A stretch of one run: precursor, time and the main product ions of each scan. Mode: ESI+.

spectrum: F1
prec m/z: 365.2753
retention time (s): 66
m=365.279 h=90
m=347.247 h=13
m=329.263 h=40
m=291.202 h=20
m=291.188 h=12
m=291.178 h=4
m=245.235 h=7
m=239.226 h=7
m=227.222 h=43
m=203.234 h=3
m=202.107 h=16
m=194.094 h=10
m=153.143 h=14
m=129.137 h=100
m=127.121 h=18
m=112.110 h=92
m=98.095 h=2
m=84.082 h=84
m=58.067 h=13
m=56.052 h=3
//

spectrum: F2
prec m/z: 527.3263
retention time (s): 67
m=509.302 h=35
m=291.201 h=100
m=129.142 h=9
m=112.108 h=17
m=84.084 h=43
//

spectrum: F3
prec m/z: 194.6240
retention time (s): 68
m=135.044 h=64
m=135.039 h=17
m=134.893 h=17
m=115.089 h=8
m=107.049 h=62
m=84.082 h=37
m=79.054 h=26
m=77.037 h=13
m=70.067 h=100
m=68.054 h=16
m=60.062 h=4
m=58.067 h=35
//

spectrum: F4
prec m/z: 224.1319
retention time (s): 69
m=208.032 h=11
m=200.970 h=10
m=192.000 h=9
m=190.999 h=2
m=183.090 h=3
m=182.962 h=80
m=154.966 h=13
m=138.972 h=59
m=126.973 h=14
m=110.979 h=2
m=108.963 h=100
m=98.977 h=3
m=84.081 h=3
m=82.984 h=8
m=80.969 h=8
m=70.068 h=3
m=68.984 h=9
m=64.975 h=25
//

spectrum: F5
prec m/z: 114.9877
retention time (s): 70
m=105.077 h=7
m=91.054 h=2
m=91.018 h=9
m=86.997 h=16
m=84.013 h=13
m=83.015 h=6
m=82.018 h=6
m=82.012 h=6
m=72.083 h=10
m=69.987 h=8
m=69.072 h=4
m=68.985 h=100
m=67.023 h=17
m=62.024 h=17
m=56.966 h=9
m=55.059 h=16
m=54.943 h=3
m=53.022 h=56
//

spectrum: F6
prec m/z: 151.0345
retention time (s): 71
m=110.009 h=20
m=86.993 h=4
m=82.015 h=9
m=68.985 h=100
m=66.021 h=34
//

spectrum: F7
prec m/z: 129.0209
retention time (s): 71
m=111.007 h=2
m=110.005 h=5
m=86.993 h=6
m=84.956 h=3
m=84.079 h=16
m=84.043 h=2
m=83.014 h=5
m=82.020 h=6
m=70.981 h=7
m=69.984 h=94
m=68.982 h=100
m=68.019 h=10
m=67.021 h=15
m=66.020 h=9
m=57.072 h=3
m=56.050 h=5
//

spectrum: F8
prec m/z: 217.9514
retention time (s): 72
m=200.125 h=31
m=199.943 h=8
m=197.030 h=35
m=192.985 h=2
m=176.955 h=6
m=158.950 h=6
m=155.952 h=8
m=130.086 h=16
m=130.006 h=5
m=129.105 h=5
m=125.938 h=11
m=87.999 h=3
m=84.961 h=100
m=84.082 h=42
m=73.052 h=5
m=73.045 h=10
m=71.953 h=4
m=70.980 h=5
m=69.984 h=4
m=69.035 h=5
m=68.983 h=13
m=56.053 h=2
m=55.058 h=4
//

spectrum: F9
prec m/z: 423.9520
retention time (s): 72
m=406.191 h=3
m=382.919 h=5
m=354.935 h=13
m=336.925 h=100
m=335.842 h=2
m=304.899 h=7
m=280.926 h=4
m=262.927 h=5
m=262.913 h=2
m=240.951 h=7
m=222.942 h=85
m=218.936 h=3
m=199.937 h=2
m=194.947 h=12
m=178.951 h=40
m=150.956 h=3
m=148.941 h=5
m=134.963 h=6
//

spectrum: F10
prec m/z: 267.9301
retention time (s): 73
m=226.986 h=4
m=212.916 h=5
m=209.130 h=4
m=204.890 h=6
m=203.977 h=10
m=202.972 h=5
m=202.904 h=4
m=188.924 h=5
m=185.960 h=100
m=184.961 h=37
m=184.915 h=5
m=183.959 h=6
m=182.912 h=9
m=182.902 h=6
m=160.928 h=3
m=157.973 h=5
m=154.969 h=5
m=144.927 h=3
m=142.919 h=8
m=141.971 h=21
m=140.969 h=14
m=138.926 h=3
m=129.965 h=7
m=111.962 h=36
m=110.960 h=34
m=109.959 h=4
m=85.982 h=3
m=68.984 h=7
//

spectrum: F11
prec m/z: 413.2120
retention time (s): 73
m=413.210 h=92
m=395.197 h=11
m=395.179 h=6
m=378.180 h=26
m=377.191 h=14
m=360.163 h=31
m=348.959 h=8
m=299.044 h=5
m=299.026 h=4
m=298.950 h=5
m=263.027 h=6
m=236.927 h=5
m=234.135 h=21
m=222.939 h=5
m=216.122 h=100
m=215.947 h=5
m=215.136 h=5
m=204.906 h=4
m=198.114 h=33
m=184.959 h=7
m=183.963 h=6
m=182.961 h=11
m=180.105 h=5
m=154.085 h=10
m=150.090 h=7
m=84.961 h=4
m=84.083 h=13
m=72.082 h=12
//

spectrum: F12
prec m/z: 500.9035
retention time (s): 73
m=454.989 h=15
m=454.897 h=95
m=376.842 h=13
m=353.914 h=29
m=352.900 h=19
m=344.863 h=19
m=340.930 h=6
m=340.900 h=32
m=338.926 h=54
m=316.948 h=6
m=312.856 h=6
m=266.876 h=22
m=238.911 h=16
m=230.998 h=5
m=226.941 h=36
m=226.927 h=10
m=224.939 h=21
m=223.949 h=15
m=204.945 h=10
m=200.936 h=37
m=198.937 h=68
m=183.953 h=19
m=182.958 h=100
m=84.962 h=13
//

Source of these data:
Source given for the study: vinegar
MS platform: Agilent 5977B,  TripleTOF5600
Sample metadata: material: commercial vinegar
Title: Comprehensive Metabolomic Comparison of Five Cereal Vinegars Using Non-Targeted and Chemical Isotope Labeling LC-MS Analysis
